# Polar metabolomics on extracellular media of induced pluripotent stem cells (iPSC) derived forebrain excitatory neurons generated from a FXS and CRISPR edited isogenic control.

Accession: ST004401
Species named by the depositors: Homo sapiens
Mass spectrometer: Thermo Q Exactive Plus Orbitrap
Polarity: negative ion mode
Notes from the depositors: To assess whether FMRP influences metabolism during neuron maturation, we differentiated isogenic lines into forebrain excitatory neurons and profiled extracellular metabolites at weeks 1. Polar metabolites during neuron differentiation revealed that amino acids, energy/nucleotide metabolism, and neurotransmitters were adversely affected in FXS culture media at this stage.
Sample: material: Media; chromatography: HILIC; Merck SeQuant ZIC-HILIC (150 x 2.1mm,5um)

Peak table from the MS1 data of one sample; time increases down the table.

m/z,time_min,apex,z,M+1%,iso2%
364.889,7.64,1.7e5,-,-,-
168.835,7.64,1.7e5,-,-,-
346.891,7.64,1.7e5,1,16,43
171.077,7.64,1.3e5,-,-,-
154.946,7.64,1.2e5,-,-,-
366.886,7.64,8.7e4,-,-,-
415.133,7.64,7.1e4,-,-,-
472.075,7.64,6.6e4,1,24,-
262.784,7.64,6.5e4,-,-,-
238.083,7.64,4.9e4,-,-,-
290.906,7.64,4.2e4,-,-,-
396.077,7.64,3.8e4,-,-,-
311.902,7.64,3.3e4,-,-,-
417.129,7.64,3.2e4,-,-,-
233.924,7.64,1.6e5,-,-,-
379.083,7.64,8.8e4,-,-,-
378.132,7.64,5.7e4,-,-,-
132.867,7.66,3.2e5,-,-,-
214.048,7.66,2.5e5,-,-,-
96.921,7.66,2.3e5,-,-,-
134.882,7.66,1.8e5,-,-,-
150.886,7.66,9.6e4,-,-,-
270.798,7.66,8.6e4,-,-,-
370.869,7.66,8.2e4,-,-,-
204.825,7.66,6.0e4,-,-,-
270.899,7.66,5.1e4,-,-,-
295.050,7.66,4.6e4,-,-,-
234.930,7.66,4.6e4,-,-,-
248.079,7.66,4.2e4,-,-,-
254.938,7.66,3.5e4,-,-,-
304.016,7.66,3.5e4,-,-,-
272.795,7.66,3.5e4,-,-,-
310.902,7.67,1.8e5,-,-,-
268.801,7.67,1.2e5,-,-,-
264.781,7.67,5.6e4,-,-,-
158.081,7.69,2.7e5,-,-,-
148.863,7.69,2.1e5,-,-,-
284.049,7.69,2.1e5,-,-,-
287.912,7.69,1.6e5,-,-,-
292.892,7.69,1.5e5,1,21,-
152.883,7.69,1.1e5,-,-,-
306.120,7.69,1.1e5,-,-,-
363.023,7.69,9.6e4,-,-,-
216.045,7.69,9.4e4,-,-,-
266.804,7.69,8.9e4,-,-,-
268.902,7.69,8.0e4,-,-,-
78.958,7.69,7.6e4,-,-,-
288.877,7.69,6.4e4,-,-,-
153.030,7.69,4.2e4,-,-,-
267.035,7.69,3.7e4,-,-,-
268.914,7.69,3.6e4,-,-,-
285.974,7.69,3.3e4,-,-,-
245.043,7.69,3.3e4,-,-,-
238.072,7.69,8.6e4,-,-,-
246.057,7.71,2.8e5,1,16,41
338.050,7.71,2.1e5,1,21,57
200.093,7.71,2.0e5,-,-,-
89.013,7.71,1.3e5,-,-,-
174.066,7.71,1.3e5,-,-,-
169.051,7.71,1.2e5,-,-,-
318.078,7.71,1.1e5,-,-,-
136.862,7.71,1.1e5,-,-,-
158.071,7.71,1.1e5,-,-,-
180.859,7.71,1.0e5,-,-,-
199.062,7.71,1.0e5,-,-,-
360.030,7.71,1.0e5,-,-,-
232.084,7.71,9.2e4,-,-,-
220.083,7.71,8.1e4,-,-,-
227.105,7.71,7.3e4,-,-,-
266.116,7.71,6.7e4,-,-,-
112.998,7.71,6.5e4,-,-,-
164.082,7.71,6.3e4,-,-,-
230.068,7.71,6.2e4,-,-,-
260.787,7.71,5.8e4,-,-,-
227.069,7.71,5.4e4,-,-,-
231.100,7.71,5.1e4,-,-,-
346.879,7.71,5.1e4,-,-,-
271.095,7.71,4.8e4,-,-,-
256.095,7.71,4.6e4,-,-,-
254.105,7.71,4.4e4,-,-,-
266.081,7.71,4.4e4,-,-,-
154.880,7.71,4.1e4,-,-,-
240.100,7.71,3.9e4,-,-,-
221.067,7.71,3.9e4,-,-,-
259.095,7.71,3.8e4,-,-,-
296.127,7.71,3.7e4,-,-,-
221.104,7.71,3.7e4,-,-,-
235.074,7.71,3.4e4,-,-,-
316.081,7.72,2.8e5,-,-,-
384.078,7.72,9.7e4,-,-,-
376.024,7.72,6.5e4,-,-,-
374.027,7.72,5.6e4,-,-,-
218.103,7.73,2.7e5,-,-,-
128.071,7.73,2.4e5,-,-,-
84.044,7.73,1.3e5,-,-,-
362.028,7.73,1.2e5,-,-,-
140.071,7.73,1.2e5,-,-,-
169.833,7.73,8.8e4,-,-,-
130.929,7.73,8.3e4,-,-,-
211.973,7.73,7.2e4,-,-,-
174.828,7.73,6.8e4,-,-,-
250.093,7.73,5.5e4,-,-,-
318.096,7.73,5.2e4,-,-,-
372.000,7.73,4.1e4,-,-,-
383.081,7.73,4.0e4,-,-,-
390.004,7.73,3.5e4,-,-,-
462.055,7.74,3.6e4,-,-,-
170.832,7.76,3.1e5,-,-,-
98.060,7.76,2.6e5,-,-,-
117.018,7.76,2.3e5,-,-,-
84.942,7.76,1.7e5,-,-,-
172.829,7.76,1.4e5,-,-,-
283.030,7.76,1.2e5,-,-,-
102.018,7.76,9.2e4,-,-,-
105.018,7.76,7.3e4,-,-,-
70.026,7.76,7.1e4,-,-,-
96.044,7.76,5.4e4,-,-,-
367.061,7.76,4.1e4,-,-,-
462.183,7.76,3.6e4,-,-,-
290.088,7.76,3.6e4,-,-,-
152.871,7.78,2.9e5,-,-,-
160.841,7.78,2.8e5,-,-,-
162.838,7.78,2.3e5,-,-,-
340.059,7.78,1.9e5,1,15,-
280.091,7.78,1.3e5,-,-,-
345.080,7.78,1.3e5,-,-,-
319.007,7.78,1.1e5,-,-,-
280.083,7.78,7.5e4,-,-,-
164.835,7.78,7.4e4,-,-,-
182.081,7.78,5.9e4,-,-,-
88.003,7.78,5.9e4,-,-,-
260.980,7.78,5.2e4,-,-,-
321.003,7.78,5.2e4,-,-,-
262.996,7.78,5.1e4,-,-,-
221.049,7.78,5.1e4,-,-,-
280.257,7.78,4.8e4,-,-,-
258.982,7.78,4.8e4,-,-,-
203.082,7.78,4.6e4,-,-,-
211.097,7.78,4.4e4,-,-,-
227.951,7.78,4.2e4,-,-,-
372.998,7.78,4.0e4,-,-,-
453.980,7.78,3.7e4,-,-,-
282.034,7.78,3.3e4,-,-,-
396.021,7.79,1.2e5,-,-,-
398.018,7.79,9.6e4,-,-,-
470.169,7.79,6.5e4,-,-,-
280.129,7.79,4.6e4,-,-,-
195.810,7.81,3.2e5,-,-,-
583.198,7.81,2.5e5,1,24,-
199.804,7.81,1.9e5,-,-,-
219.034,7.81,9.1e4,-,-,-
160.896,7.81,7.4e4,-,-,-
170.081,7.81,4.5e4,-,-,-
641.157,7.81,7.2e4,1,22,37
339.066,7.81,5.9e4,-,-,-
371.137,7.81,5.6e4,-,-,-
491.192,7.81,3.6e4,-,-,-
172.035,7.83,1.3e5,-,-,-
468.153,7.83,9.1e4,1,17,-
103.998,7.83,9.1e4,-,-,-
368.125,7.83,8.4e4,-,-,-
135.894,7.83,4.7e4,-,-,-
143.053,7.83,4.3e4,-,-,-
369.121,7.83,3.0e5,1,13,3
215.041,7.85,1.0e5,-,-,-
157.086,7.85,3.5e4,-,-,-
293.010,7.88,1.6e5,-,-,-
311.033,7.88,6.3e4,-,-,-
295.056,7.88,5.7e4,1,12,70
217.019,7.88,5.6e4,-,-,-
158.060,7.88,4.1e4,-,-,-
302.086,7.88,3.9e4,-,-,-
295.007,7.88,5.2e4,-,-,-
248.919,7.90,5.2e4,-,-,-
187.097,7.90,4.7e4,-,-,-
331.002,7.90,3.8e4,-,-,-
479.104,7.90,3.5e4,-,-,-
235.073,7.90,3.4e4,-,-,-
246.922,7.91,9.2e4,-,-,-
317.050,7.91,6.9e4,-,-,-
71.012,7.93,2.9e5,-,-,-
118.045,7.93,1.8e5,-,-,-
421.144,7.93,1.7e5,1,19,-
178.006,7.93,1.7e5,-,-,-
394.114,7.93,1.3e5,-,-,-
199.062,7.93,9.7e4,-,-,-
229.084,7.93,6.9e4,-,-,-
118.036,7.93,6.7e4,-,-,-
176.082,7.93,6.6e4,-,-,-
265.148,7.93,4.9e4,-,-,-
251.918,7.93,3.9e4,-,-,-
253.915,7.93,3.9e4,-,-,-
190.062,7.93,3.8e4,-,-,-
231.088,7.93,3.5e4,-,-,-
412.087,7.95,1.5e5,1,25,-
118.090,7.95,1.3e5,-,-,-
134.071,7.95,1.0e5,-,-,-
191.093,7.95,9.6e4,-,-,-
193.072,7.95,9.3e4,-,-,-
174.008,7.95,8.5e4,-,-,-
